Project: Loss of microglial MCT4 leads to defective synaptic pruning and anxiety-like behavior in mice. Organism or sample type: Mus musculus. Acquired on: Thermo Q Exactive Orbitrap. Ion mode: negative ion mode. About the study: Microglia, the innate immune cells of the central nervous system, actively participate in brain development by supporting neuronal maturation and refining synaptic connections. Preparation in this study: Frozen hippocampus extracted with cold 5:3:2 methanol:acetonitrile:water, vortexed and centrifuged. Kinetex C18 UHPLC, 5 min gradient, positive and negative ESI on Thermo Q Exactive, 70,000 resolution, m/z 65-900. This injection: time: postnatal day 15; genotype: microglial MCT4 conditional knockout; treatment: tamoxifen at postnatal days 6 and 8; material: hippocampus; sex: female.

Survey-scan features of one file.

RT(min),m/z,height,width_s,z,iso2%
3.74,137.939,3.4e4,5,-,-
3.74,687.578,2.9e4,3,1,-
3.74,365.164,1.6e4,29,-,-
3.74,790.534,1.4e4,16,-,-
3.74,453.271,1.3e4,4,-,-
3.74,112.014,1.2e4,7,-,-
3.74,164.034,8.2e3,3,-,-
3.75,764.523,7.2e4,3,-,-
3.75,245.103,4.1e4,7,-,-
3.75,814.539,4.1e4,3,1,-
3.75,738.508,3.8e4,3,1,-
3.75,289.129,1.3e4,3,-,-
3.75,794.547,1.2e4,9,-,-
3.75,736.492,1.2e4,3,-,-
3.75,299.113,7.5e3,3,-,-
3.75,231.087,8.3e4,3,-,-
3.75,351.203,6.0e4,3,-,-
3.75,169.833,5.8e4,2,-,-
3.75,818.591,5.5e4,3,1,-
3.75,130.956,5.1e4,3,-,-
3.75,500.278,3.6e4,4,-,-
3.75,524.278,3.6e4,2,-,-
3.75,762.507,3.4e4,3,-,-
3.75,229.108,3.2e4,3,-,-
3.75,273.134,3.1e4,3,-,-
3.75,790.561,3.0e4,4,-,-
3.75,844.606,2.9e4,3,-,-
3.75,273.098,2.7e4,4,-,-
3.75,229.071,2.4e4,3,-,-
3.75,271.119,2.3e4,2,-,-
3.75,231.123,2.3e4,2,-,-
3.75,834.528,2.2e4,5,-,-
3.75,804.574,2.2e4,3,-,-
3.75,257.103,2.1e4,3,-,-
3.75,241.108,2.1e4,2,-,-
3.75,480.308,2.0e4,2,-,-
3.75,213.076,2.0e4,4,-,-
3.75,243.087,1.8e4,3,-,-
3.75,566.346,1.8e4,2,-,-
3.75,227.092,1.7e4,4,-,-
3.75,287.113,1.7e4,3,-,-
3.75,315.145,1.5e4,2,-,-
3.75,301.129,1.5e4,3,-,-
3.75,259.082,1.4e4,2,-,-
3.75,329.160,1.4e4,3,-,-
3.75,345.155,1.1e4,2,-,-
3.75,317.124,1.0e4,2,-,-
3.76,102.955,9.3e4,1,-,-
3.76,215.092,9.0e4,3,-,-
3.76,130.943,7.1e4,1,-,-
3.76,92.926,6.5e4,2,-,-
3.76,580.361,5.6e4,4,1,-
3.76,136.862,5.3e4,1,-,-
3.76,259.118,4.7e4,3,-,-
3.76,122.071,4.3e4,2,-,-
3.76,199.097,3.5e4,2,-,-
3.76,137.034,2.9e4,3,-,-
3.76,761.580,1.9e4,4,-,-
3.77,129.054,1.0e5,3,-,-
3.77,212.926,8.7e4,2,-,-
3.77,71.012,8.2e4,3,-,-
3.77,171.102,8.1e4,2,-,-
3.77,215.128,7.6e4,2,-,-
3.77,168.988,7.4e4,2,-,-
3.77,153.867,7.3e4,3,-,-
3.77,271.940,7.2e4,2,-,-
3.77,147.945,6.3e4,2,-,-
3.77,87.007,5.9e4,4,-,-
3.77,103.039,5.2e4,2,-,-
3.77,143.070,4.8e4,6,-,-
3.77,161.912,3.6e4,3,-,-
3.77,105.959,3.6e4,1,-,-
3.77,157.086,3.5e4,4,-,-
3.77,212.979,3.3e4,3,-,-
3.77,112.986,3.2e4,1,-,-
3.77,149.943,2.8e4,2,-,-
3.77,103.955,2.7e4,2,-,-
3.77,227.128,2.4e4,2,-,-
3.77,131.070,1.9e4,2,-,-
3.78,500.778,1.0e5,1,-,-
3.78,554.346,1.0e5,4,1,-
3.78,75.007,9.3e4,5,-,-
3.78,243.160,9.1e4,2,-,-
3.78,129.018,9.0e4,3,-,-
3.78,214.921,8.7e4,2,-,-
3.78,229.144,6.2e4,1,-,-
3.78,213.149,6.0e4,1,-,-
3.78,281.866,5.6e4,3,-,-
3.78,155.962,4.3e4,2,-,-
3.78,85.028,4.2e4,3,-,-
3.78,138.969,4.1e4,3,-,-
3.78,283.191,4.0e4,1,-,-
3.78,241.144,3.9e4,2,-,-
3.78,282.207,3.6e4,1,-,-
3.78,72.992,3.3e4,7,-,-
3.78,540.330,3.0e4,4,-,-
3.78,583.380,2.8e4,4,-,-
3.78,185.117,2.5e4,2,-,-
3.78,282.862,2.5e4,3,-,-
3.78,144.973,2.5e4,2,-,-
3.78,568.361,2.3e4,4,-,-
3.78,100.002,2.1e4,2,-,-
3.78,420.971,2.0e4,1,-,-
3.78,118.918,2.0e4,4,-,-
3.78,169.086,1.2e4,3,-,-
3.78,440.812,1.0e5,2,-,-
3.78,181.939,8.9e4,3,-,-
3.78,420.806,6.7e4,1,-,-
3.78,160.933,6.6e4,3,-,-
3.78,204.928,6.1e4,2,-,-
3.78,182.936,5.6e4,3,-,-
3.78,381.880,4.4e4,2,-,-
3.78,284.914,4.2e4,3,-,-
3.78,286.910,3.3e4,3,-,-
3.78,174.991,3.2e4,3,-,-
3.78,303.083,3.1e4,12,-,-
3.78,215.009,3.1e4,5,-,-
3.78,118.941,2.1e4,2,-,-
3.78,299.877,2.1e4,2,-,-
3.78,130.050,2.1e4,25,-,-
3.79,298.878,9.5e4,2,-,-
3.79,320.062,7.9e4,7,1,-
3.79,162.887,5.4e4,5,-,-
3.79,171.138,5.2e4,3,-,-
3.79,161.888,5.0e4,5,-,-
3.79,311.168,4.8e4,2,-,-
3.79,458.824,3.9e4,2,-,-
3.79,78.964,3.8e4,3,-,-
3.79,205.926,3.7e4,2,-,-
3.79,100.967,3.2e4,4,-,-
3.79,396.816,3.1e4,2,-,-
3.79,319.917,2.6e4,3,-,-
3.79,302.051,2.6e4,5,-,-
3.79,143.914,2.4e4,3,-,-
3.79,554.766,2.3e4,2,-,-
3.79,303.903,2.1e4,3,-,-
3.79,296.891,1.7e4,1,-,-
3.79,259.917,1.5e4,3,-,-
3.79,168.042,1.3e4,4,-,-
3.79,376.855,1.0e5,2,1,-
3.79,164.888,9.7e4,4,-,-
3.79,294.895,8.8e4,3,-,-
3.79,99.924,7.9e4,11,-,-
3.79,99.970,7.7e4,4,-,-
3.79,582.377,7.6e4,4,-,-
3.79,150.888,7.4e4,4,-,-
3.79,118.898,7.2e4,4,-,-
3.79,434.824,6.6e4,3,-,-
3.79,119.033,6.1e4,10,-,-
3.79,237.915,5.9e4,3,-,-
3.79,514.797,5.9e4,3,-,-
3.79,516.793,5.8e4,2,1,-
3.79,298.932,5.6e4,3,-,-
3.79,296.937,5.2e4,3,-,-
3.79,177.948,4.8e4,4,-,-
3.79,472.797,4.2e4,3,-,-
3.79,166.890,4.0e4,3,-,-
3.79,160.888,3.9e4,3,-,-
3.79,552.770,3.8e4,2,-,-
3.79,301.907,3.8e4,3,-,-
3.79,202.902,3.7e4,11,-,-
3.79,144.976,3.6e4,5,-,-
3.79,255.196,3.5e4,1,-,-
3.79,496.787,3.3e4,1,-,-
3.79,390.828,2.9e4,3,-,-
3.79,221.066,2.8e4,9,-,-
3.79,256.922,2.8e4,3,-,-
3.79,206.905,2.8e4,4,-,-
3.79,174.933,2.7e4,3,-,-
3.79,152.885,2.6e4,3,-,-
3.79,532.764,2.5e4,2,-,-
3.79,296.882,2.5e4,2,-,-
3.79,274.888,2.4e4,3,-,-
3.79,336.841,2.2e4,2,-,-
3.79,494.791,2.2e4,2,-,-
3.79,130.086,2.2e4,3,-,-
3.79,314.893,2.0e4,3,-,-
3.79,227.041,1.7e4,16,-,-
3.79,145.061,1.7e4,3,-,-
3.79,242.079,1.7e4,6,-,-
3.80,290.903,6.7e4,3,-,-
3.80,374.858,6.0e4,4,1,-
3.80,116.924,3.2e4,12,-,-
3.80,269.212,2.7e4,2,-,-
3.80,142.978,2.6e4,4,-,-
3.80,185.154,2.2e4,2,-,-
3.80,294.941,1.9e4,2,-,-
3.81,242.872,6.9e4,11,-,-
3.81,204.903,5.2e4,9,-,-
3.81,116.923,4.8e4,16,-,-
3.81,138.979,4.3e4,8,-,-
3.81,240.076,4.1e4,10,-,-
3.81,138.018,3.8e4,2,-,-
3.81,163.888,3.7e4,5,-,-
3.81,201.903,3.3e4,12,-,-
3.81,242.985,2.8e4,18,-,-
3.81,309.856,2.7e4,5,-,-
3.81,325.184,2.0e4,2,-,-
3.81,584.356,1.8e4,5,-,-
3.81,556.325,1.7e4,4,-,-
